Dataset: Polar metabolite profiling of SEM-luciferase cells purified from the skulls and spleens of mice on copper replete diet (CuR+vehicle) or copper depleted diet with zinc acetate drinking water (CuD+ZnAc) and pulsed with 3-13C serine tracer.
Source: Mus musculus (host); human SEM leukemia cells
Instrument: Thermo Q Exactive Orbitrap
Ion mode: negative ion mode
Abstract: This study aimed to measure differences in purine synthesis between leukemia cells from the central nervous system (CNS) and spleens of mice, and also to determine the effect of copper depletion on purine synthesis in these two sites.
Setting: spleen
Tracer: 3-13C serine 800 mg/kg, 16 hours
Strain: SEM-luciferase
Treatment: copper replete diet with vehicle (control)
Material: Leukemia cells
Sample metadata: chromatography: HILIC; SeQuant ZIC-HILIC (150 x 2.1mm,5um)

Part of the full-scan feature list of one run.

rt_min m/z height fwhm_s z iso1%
2.92 116.964 1.4e6 21 - -
2.92 187.949 1.4e6 16 - -
2.92 126.990 1.4e6 11 - -
2.92 87.045 7.2e5 14 - -
2.94 618.958 3.6e6 14 - -
2.94 95.014 3.0e6 32 - -
2.94 127.964 8.3e5 11 - -
2.96 84.975 3.1e6 58 - -
2.96 97.983 1.0e6 19 - -
2.98 111.986 3.5e6 15 - -
2.98 854.888 2.4e6 15 - -
2.98 721.161 2.3e6 11 - -
2.98 589.271 2.2e6 9 - -
2.98 231.955 1.4e6 19 - -
2.98 735.175 1.2e6 7 - -
3.00 589.777 3.0e6 6 - -
3.00 290.980 1.8e6 18 - -
3.02 109.983 3.3e6 54 - -
3.02 153.989 2.6e6 21 - -
3.04 98.991 3.8e6 53 - -
3.04 220.974 2.4e6 9 - -
3.04 80.980 1.7e6 14 - -
3.06 339.962 3.6e6 10 - -
3.06 154.996 3.1e6 8 - -
3.06 138.980 2.4e6 8 - -
3.06 83.991 2.0e6 19 - -
3.06 178.988 1.9e6 8 - -
3.08 258.096 4.1e6 9 - -
3.08 257.952 4.0e6 8 - -
3.08 394.758 2.3e6 15 - -
3.08 202.014 2.3e6 22 - -
3.08 199.991 2.0e6 13 - -
3.08 302.015 1.7e6 11 - -
3.09 140.990 3.0e6 64 - -
3.09 91.717 2.4e6 21 - -
3.11 139.981 3.4e6 13 - -
3.13 92.998 3.4e6 50 - -
3.13 813.926 2.5e6 14 - -
3.15 229.017 3.4e6 31 - -
3.15 590.279 2.5e6 19 - -
